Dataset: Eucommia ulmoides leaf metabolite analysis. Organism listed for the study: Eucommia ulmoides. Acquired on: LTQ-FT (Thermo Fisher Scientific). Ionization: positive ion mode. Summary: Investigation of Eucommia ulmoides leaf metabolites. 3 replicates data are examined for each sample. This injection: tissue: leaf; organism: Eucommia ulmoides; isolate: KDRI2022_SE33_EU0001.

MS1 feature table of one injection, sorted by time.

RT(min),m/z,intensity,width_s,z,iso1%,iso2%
22.19,1173.306,1.8e4,17,-,-,-
22.19,810.874,1.7e4,88,1,17,-
22.19,502.108,1.5e4,12,2,46,-
22.22,595.145,2.4e4,17,1,45,-
22.26,883.191,3.1e4,25,1,39,-
22.26,810.400,2.1e4,36,2,83,-
22.31,1172.278,3.5e4,35,1,41,-
22.31,729.152,2.7e4,16,-,-,-
22.31,885.216,1.6e4,28,1,23,-
22.37,723.248,4.2e4,20,-,-,-
22.37,521.202,2.3e4,15,-,-,-
22.37,354.115,2.0e4,7,-,-,-
22.37,707.217,1.9e4,15,-,-,-
22.37,406.171,1.8e4,9,-,-,-
22.37,415.091,1.8e4,18,-,-,-
22.40,718.293,5.8e4,15,1,29,-
22.40,341.618,1.9e4,9,-,-,-
22.40,1230.367,1.7e4,13,-,-,-
22.44,680.245,6.2e4,11,2,78,-
22.44,481.207,5.0e4,8,-,-,-
22.44,330.629,4.1e4,10,2,33,-
22.44,845.312,3.3e4,11,2,102,-
22.44,515.680,3.1e4,11,-,-,-
22.44,330.622,1.7e4,6,-,-,-
22.44,220.425,1.4e4,8,-,-,-
22.47,348.162,7.5e4,15,1,20,-
22.47,330.627,5.8e4,11,2,23,-
22.47,1123.680,5.8e4,75,1,77,-
22.47,678.298,4.6e4,11,1,32,-
22.47,741.260,4.1e4,8,1,38,-
22.47,380.032,4.1e4,21,-,-,-
22.47,623.195,3.4e4,17,-,-,-
22.47,683.270,2.5e4,10,-,-,-
22.47,313.122,2.1e4,13,-,-,-
22.47,341.626,2.1e4,11,-,-,-
22.47,745.224,2.1e4,13,1,66,-
22.47,556.239,2.0e4,14,-,-,-
22.47,220.420,1.9e4,11,-,-,-
22.47,736.303,1.9e4,10,-,-,-
22.47,331.130,1.7e4,11,-,-,-
22.47,611.288,1.6e4,68,-,-,-
22.47,313.125,1.5e4,15,-,-,-
22.47,220.427,1.5e4,10,-,-,-
22.47,827.224,1.4e4,6,-,-,-
22.50,406.171,3.9e4,9,-,-,-
22.50,350.112,3.6e4,8,2,47,-
22.50,411.127,2.9e4,13,-,-,-
22.53,377.178,2.5e4,28,-,-,-
22.53,561.195,2.4e4,17,-,-,-
22.53,675.225,2.1e4,8,-,-,-
22.56,695.217,3.0e4,8,-,-,-
22.56,690.261,2.8e4,10,-,-,-
22.63,235.180,7.8e4,18,1,22,-
22.63,859.215,4.6e4,16,1,39,-
22.63,411.198,2.4e4,8,1,30,-
22.63,467.119,2.3e4,20,-,-,-
22.63,724.252,1.4e4,29,-,-,-
22.66,867.164,3.9e4,18,1,35,-
22.66,406.243,2.4e4,6,-,-,-
22.70,867.132,4.0e4,16,1,35,-
22.70,1209.276,4.0e4,13,1,47,-
22.70,422.587,3.5e4,15,2,39,-
22.70,713.157,3.3e4,16,-,-,-
22.70,378.025,2.7e4,28,-,-,-
22.70,1187.295,2.6e4,15,1,61,30
22.70,379.039,2.4e4,36,-,-,-
22.70,422.595,2.3e4,15,2,43,-
22.70,422.600,2.1e4,15,2,77,-
22.70,591.155,1.7e4,16,-,-,-
22.70,483.103,1.6e4,12,-,-,-
22.70,462.590,1.4e4,12,-,-,-
22.73,406.244,6.5e4,9,1,26,-
22.73,702.225,6.0e4,16,1,29,-
22.73,235.177,4.7e4,45,-,-,-
22.73,309.998,4.6e4,96,1,14,-
22.73,360.120,3.8e4,16,1,16,-
22.73,376.029,3.7e4,154,-,-,-
22.73,613.125,3.5e4,15,2,61,-
22.73,753.295,2.8e4,11,-,-,-
22.73,748.340,2.4e4,11,-,-,-
22.73,411.188,2.4e4,11,-,-,-
22.73,403.158,1.8e4,7,-,-,-
22.73,951.378,1.4e4,14,1,65,-
22.77,707.180,5.9e4,16,1,35,-
22.77,471.149,1.8e4,9,-,-,-
22.77,398.202,1.8e4,10,-,-,-
22.77,271.188,1.7e4,36,-,-,-
22.77,740.297,1.4e4,10,-,-,-
22.77,702.212,1.4e4,16,-,-,-
22.77,362.076,1.3e4,14,-,-,-
22.81,360.125,2.4e4,16,1,22,-
22.81,504.208,2.3e4,12,-,-,-
22.81,743.204,2.3e4,10,-,-,-
22.81,365.075,2.0e4,16,-,-,-
22.81,469.354,1.3e4,53,-,-,-
22.84,493.132,5.8e4,8,-,-,-
22.84,471.150,4.6e4,7,-,-,-
22.84,608.183,4.2e4,20,-,-,-
22.84,613.138,3.9e4,18,1,26,-
22.84,709.198,3.2e4,18,1,26,-
22.84,747.270,2.9e4,12,-,-,-
22.84,731.180,2.3e4,14,-,-,-
22.84,742.314,2.2e4,12,-,-,-
22.84,726.223,2.1e4,20,1,20,-
22.87,383.191,2.7e4,7,-,-,-
22.90,725.264,1.4e4,14,-,-,-
22.90,675.248,1.3e4,10,-,-,-
22.93,795.197,6.0e4,10,-,-,-
22.93,405.173,5.9e4,14,-,-,-
22.93,773.174,4.8e4,12,1,42,-
22.93,787.358,4.2e4,10,-,-,-
22.93,485.144,4.1e4,8,1,29,-
22.93,400.218,4.0e4,8,-,-,-
22.93,773.201,4.0e4,14,1,59,-
22.93,978.363,2.6e4,12,-,-,-
22.93,485.163,2.5e4,12,-,-,-
22.93,778.298,2.4e4,14,-,-,-
22.93,782.403,2.4e4,8,-,-,-
22.93,591.195,2.3e4,12,-,-,-
22.93,983.317,1.4e4,10,-,-,-
22.93,463.181,1.3e4,14,-,-,-
22.97,778.237,7.3e4,12,1,34,-
22.97,591.183,6.2e4,16,1,19,-
22.97,783.192,5.0e4,12,1,35,-
22.97,783.218,4.3e4,12,1,46,-
22.97,503.155,3.3e4,12,-,-,-
22.97,563.176,3.2e4,12,-,-,-
22.97,707.218,2.3e4,12,-,-,-
22.97,743.240,2.3e4,10,-,-,-
22.97,289.575,1.9e4,14,-,-,-
22.97,577.177,1.8e4,12,-,-,-
22.97,389.128,1.6e4,10,-,-,-
22.97,725.193,1.5e4,12,-,-,-
22.97,1339.393,1.4e4,8,-,-,-
23.00,485.145,4.0e4,6,1,29,-
23.00,420.616,2.7e4,8,-,-,-
23.00,545.166,2.0e4,12,-,-,-
23.00,725.217,1.6e4,16,-,-,-
23.00,389.139,1.5e4,12,-,-,-
23.00,463.145,1.5e4,12,-,-,-
23.07,289.569,2.1e4,14,2,25,-
23.10,349.089,7.0e4,6,-,-,-
23.10,561.195,4.3e4,9,1,17,-
23.10,649.139,4.1e4,11,1,39,-
23.10,556.240,4.0e4,16,1,29,-
23.10,411.127,2.0e4,14,-,-,-
23.10,810.372,2.0e4,41,1,33,-
23.10,1205.300,1.7e4,11,-,-,-
23.10,379.100,1.4e4,14,-,-,-
23.13,579.162,6.6e4,15,1,23,71
23.13,308.001,5.2e4,66,1,10,-
23.13,380.033,5.0e4,23,-,-,-
23.13,289.576,2.5e4,17,2,39,-
23.13,715.186,1.8e4,19,1,39,-
23.13,1179.276,1.6e4,12,1,78,-
23.13,311.995,1.5e4,35,-,-,-
23.16,922.279,5.9e4,13,1,46,16
23.16,349.081,2.6e4,15,1,14,-
23.16,710.230,1.5e4,19,-,-,-
23.19,1174.321,3.9e4,14,1,69,30
23.19,463.158,3.7e4,17,-,-,-
23.19,344.126,3.6e4,17,1,15,-
23.19,289.569,3.0e4,15,-,-,-
23.19,289.577,2.9e4,12,2,33,-
23.19,379.039,2.8e4,23,-,-,-
23.19,349.086,2.5e4,10,-,-,-
23.19,271.188,2.0e4,28,-,-,-
23.19,927.234,1.9e4,11,1,49,-
23.22,845.151,2.7e4,13,1,43,16
23.22,867.183,2.5e4,13,1,45,-
23.22,344.131,2.4e4,19,-,-,-
23.24,968.321,5.3e4,10,1,42,-
23.24,973.277,2.8e4,11,1,47,-
23.24,845.182,2.3e4,13,1,60,-
23.24,1157.304,2.1e4,17,-,-,-
23.24,485.260,1.6e4,9,-,-,-
23.24,670.235,1.4e4,11,-,-,-
23.26,951.295,2.7e4,10,1,41,-
23.29,721.233,7.4e4,10,1,29,-
23.29,1152.348,2.8e4,15,1,45,-
23.29,716.242,2.1e4,10,1,28,-
23.29,311.995,1.7e4,8,-,-,-
23.29,830.346,1.5e4,8,-,-,-
23.29,369.102,1.3e4,7,-,-,-
23.32,391.180,7.0e4,16,1,7,-
23.32,665.206,6.3e4,16,-,-,-
23.32,235.181,5.7e4,7,-,-,-
23.32,835.301,4.3e4,12,1,37,-
23.32,555.174,2.8e4,9,-,-,-
23.32,726.225,2.5e4,20,1,22,-
23.32,390.181,2.4e4,14,1,25,20
23.32,660.251,1.9e4,14,1,44,-
23.32,707.253,1.7e4,12,-,-,-
23.32,1125.686,1.5e4,76,1,27,-
23.32,767.309,1.3e4,12,-,-,-
23.35,629.305,5.0e4,12,1,39,-
23.35,745.255,1.8e4,12,1,42,-
23.35,764.266,1.6e4,7,1,29,-
23.35,745.279,1.6e4,11,1,48,-
23.35,383.642,1.5e4,11,2,72,-
23.38,762.280,4.3e4,11,1,42,-
23.38,383.627,3.7e4,12,2,35,-
23.38,578.194,3.3e4,9,2,51,-
23.38,762.306,3.2e4,13,1,70,-
23.38,392.123,2.8e4,12,2,54,-
23.38,383.638,2.4e4,12,2,43,-
23.38,383.634,1.9e4,11,2,56,-
23.41,390.172,6.7e4,12,1,15,7
23.41,1256.383,6.3e4,11,1,54,18
23.41,434.202,4.6e4,7,1,25,-
23.41,603.276,4.4e4,9,-,-,-
23.41,811.301,4.1e4,9,1,29,-
23.41,399.165,3.2e4,14,-,-,-
23.41,806.346,2.4e4,9,-,-,-
23.41,231.134,1.8e4,7,-,-,-
23.41,829.245,1.6e4,14,-,-,-
23.41,1102.701,1.4e4,35,-,-,-
23.41,666.209,1.4e4,17,-,-,-
23.41,247.079,1.3e4,16,-,-,-
23.45,1261.338,2.4e4,9,1,68,-
23.45,1239.357,2.4e4,7,1,67,-
23.45,439.145,1.6e4,13,-,-,-
23.47,597.182,6.1e4,13,1,47,-
23.47,433.594,3.9e4,9,2,48,-
23.47,639.155,2.9e4,11,2,77,-
23.47,619.164,2.3e4,9,-,-,-
23.50,870.223,2.2e4,25,-,-,-
23.53,494.110,2.9e4,25,-,-,-
23.53,889.177,2.0e4,23,1,63,-
23.53,356.105,1.7e4,11,-,-,-
23.56,778.277,6.6e4,11,1,36,-
23.56,725.230,4.9e4,14,1,33,-
23.56,783.233,3.8e4,11,1,45,-
23.56,559.166,3.5e4,11,-,-,-
23.56,725.217,1.6e4,11,-,-,-
23.56,886.188,1.4e4,18,2,86,-
23.59,377.084,1.6e4,7,-,-,-
23.62,356.106,5.1e4,7,-,-,-
23.62,884.242,2.5e4,27,-,-,-
23.62,883.210,2.1e4,32,-,-,-
23.62,609.216,1.3e4,11,-,-,-
23.65,380.032,3.8e4,12,-,-,-
23.65,494.612,1.9e4,18,-,-,-
23.65,868.246,1.4e4,25,-,-,-
23.68,889.197,7.3e4,27,1,51,14
23.68,441.233,3.8e4,9,-,-,-
23.68,759.193,1.7e4,22,1,71,-
23.71,433.594,5.8e4,20,2,69,-
23.71,433.603,3.6e4,23,2,76,-
23.71,1243.291,3.4e4,18,1,73,29
23.71,1238.335,2.4e4,18,1,85,-
23.71,807.180,2.4e4,14,2,71,-
23.71,289.065,2.1e4,25,3,28,-
23.71,889.144,1.8e4,25,1,58,-
23.71,434.105,1.7e4,27,-,-,-
23.71,289.400,1.5e4,25,-,-,-
23.71,307.994,1.4e4,55,-,-,-
23.71,885.245,1.3e4,25,-,-,-
23.74,630.132,4.7e4,20,2,89,-
23.74,433.608,3.6e4,23,2,78,-
23.74,379.039,2.2e4,20,-,-,-
23.77,867.241,4.4e4,25,-,-,-
23.80,1177.260,2.1e4,12,1,81,-
23.80,774.163,1.8e4,12,2,106,-
23.80,236.184,1.5e4,29,-,-,-
23.83,1172.304,4.0e4,11,1,83,35
23.83,1155.245,3.5e4,16,1,59,-
23.83,471.128,3.3e4,7,-,-,-
23.83,1155.189,3.0e4,12,1,69,19
23.83,271.188,2.3e4,17,-,-,-
23.83,534.182,1.9e4,12,-,-,-
23.83,617.629,1.9e4,11,2,62,-
23.83,810.400,1.8e4,12,-,-,-
23.83,577.639,1.8e4,14,2,56,-
23.83,539.138,1.6e4,10,-,-,-
23.86,499.275,1.6e4,7,-,-,-
23.89,425.142,7.5e4,11,-,-,-
23.89,420.175,3.9e4,7,-,-,-
23.89,378.032,2.4e4,30,1,20,-
23.89,444.244,2.3e4,7,-,-,-
23.89,449.200,2.3e4,7,-,-,-
23.89,373.131,2.2e4,5,-,-,-
23.89,425.130,1.9e4,9,-,-,-
23.89,311.995,1.4e4,20,-,-,-
23.89,425.138,1.3e4,14,-,-,-
23.91,774.283,4.9e4,7,-,-,-
23.91,693.240,2.9e4,9,-,-,-
23.91,551.124,2.8e4,7,2,39,-
23.91,581.134,2.8e4,9,-,-,-
23.91,834.303,2.6e4,9,-,-,-
23.91,779.222,2.5e4,9,-,-,-
23.91,379.039,1.9e4,14,-,-,-
23.91,779.197,1.8e4,9,-,-,-
23.91,839.259,1.3e4,9,-,-,-
23.95,731.167,5.7e4,15,1,46,-
23.95,377.081,4.2e4,16,-,-,-
23.95,372.125,3.8e4,34,-,-,-
23.95,758.182,2.6e4,8,2,76,-
23.95,726.189,2.3e4,13,-,-,-
23.95,731.200,2.2e4,13,-,-,-
23.95,728.171,1.8e4,7,-,-,-
23.95,935.733,1.7e4,8,-,-,-
23.95,561.161,1.6e4,28,-,-,-
23.98,322.591,1.9e4,8,2,55,-
23.98,726.212,1.8e4,36,-,-,-
23.98,787.235,1.5e4,24,-,-,-
24.02,432.150,7.8e4,11,-,-,-
24.02,253.071,5.4e4,11,-,-,-
24.02,437.105,3.2e4,12,-,-,-
24.02,322.592,2.1e4,11,2,49,-
24.07,791.187,3.8e4,15,1,29,-
24.07,414.607,2.3e4,11,-,-,-
24.07,322.583,2.2e4,18,-,-,-
24.07,1101.697,1.7e4,36,-,-,-
24.07,995.252,1.5e4,11,2,88,-
24.10,235.060,6.9e4,14,-,-,-
24.10,437.106,6.6e4,10,1,23,-
24.10,791.160,5.5e4,28,1,28,-
24.10,786.205,4.6e4,31,1,27,-
24.10,667.188,4.6e4,12,1,33,-
24.10,352.593,4.3e4,14,-,-,-
24.10,414.620,3.7e4,14,-,-,-
24.10,207.559,3.4e4,18,-,-,-
24.10,1205.319,3.3e4,23,1,65,-
24.10,416.123,2.5e4,22,-,-,-
24.10,1200.364,2.3e4,20,1,69,-
24.10,352.606,2.2e4,15,-,-,-
24.10,851.174,2.2e4,15,1,35,-
24.10,432.137,2.1e4,15,-,-,-
24.10,474.161,2.0e4,15,-,-,-
24.10,207.561,1.9e4,14,2,42,-
24.10,379.039,1.6e4,17,1,32,-
24.10,846.219,1.6e4,14,1,51,-
24.10,414.627,1.3e4,14,-,-,-
24.13,352.602,5.2e4,13,2,60,-
24.13,589.156,2.5e4,17,-,-,-
24.13,649.177,2.4e4,14,-,-,-
24.13,705.144,2.3e4,13,-,-,-
24.13,587.220,2.3e4,12,-,-,-
24.13,291.076,2.2e4,10,-,-,-
24.13,1059.299,1.8e4,17,-,-,-
24.13,397.113,1.6e4,17,-,-,-
24.13,415.103,1.5e4,11,-,-,-
24.13,207.557,1.4e4,12,-,-,-
24.13,829.161,1.3e4,14,-,-,-
24.16,706.194,7.3e4,15,1,22,-
24.16,207.563,2.0e4,10,-,-,-
24.16,846.251,2.0e4,19,1,52,-
24.16,235.058,1.7e4,14,-,-,-
24.16,432.145,1.6e4,10,-,-,-
24.19,414.608,4.4e4,14,-,-,-
24.19,791.187,4.3e4,15,-,-,-
24.19,292.084,4.0e4,18,-,-,-
24.19,786.231,3.6e4,31,-,-,-
24.19,456.150,3.5e4,17,-,-,-
24.19,769.180,3.5e4,20,1,40,-
24.19,253.066,3.2e4,20,-,-,-
24.19,235.056,3.0e4,17,-,-,-
24.19,207.562,3.0e4,15,-,-,-
24.19,769.205,2.5e4,24,1,42,-
24.19,851.206,2.5e4,14,-,-,-
24.19,417.127,2.5e4,15,-,-,-
24.19,253.069,2.4e4,18,-,-,-
24.19,353.094,2.3e4,15,-,-,-
24.19,1183.336,2.2e4,14,-,-,-
24.19,276.408,2.2e4,9,-,-,-
24.19,641.155,1.8e4,9,-,-,-
24.19,1141.344,1.6e4,26,-,-,-
24.19,1123.316,1.6e4,22,-,-,-
24.19,395.590,1.4e4,16,-,-,-
24.19,1147.304,1.3e4,10,-,-,-
24.19,1102.701,1.3e4,31,-,-,-
24.25,356.569,1.7e4,7,2,34,-
24.28,787.250,7.2e4,26,1,26,-
24.28,373.133,5.8e4,9,-,-,-
24.28,1145.297,4.9e4,14,1,57,-
24.28,1067.254,4.1e4,11,1,50,-
24.28,1140.342,2.1e4,29,-,-,-
24.28,611.145,1.7e4,23,-,-,-
24.28,322.594,1.6e4,24,-,-,-
24.31,538.192,6.5e4,11,1,23,-
24.31,372.120,5.4e4,33,1,18,-
24.31,380.032,4.9e4,10,-,-,-
24.31,356.579,4.7e4,11,-,-,-
24.31,356.569,3.1e4,7,-,-,-
24.31,1085.277,2.9e4,13,-,-,-
24.31,965.242,2.5e4,13,2,82,-
24.31,732.148,2.5e4,13,-,-,-
24.31,732.171,2.4e4,12,-,-,-
24.31,372.134,2.2e4,10,-,-,-
24.31,356.583,2.0e4,8,-,-,-
24.33,365.581,1.6e4,11,-,-,-
24.35,377.075,6.2e4,36,1,15,-
24.35,758.183,2.9e4,13,2,57,-
24.35,647.159,2.8e4,16,-,-,-
24.35,728.172,2.7e4,7,1,28,-
24.35,551.124,2.6e4,13,2,62,-
24.35,735.139,2.5e4,13,-,-,-
24.35,663.136,2.1e4,11,-,-,-
24.38,725.230,7.7e4,11,1,15,-
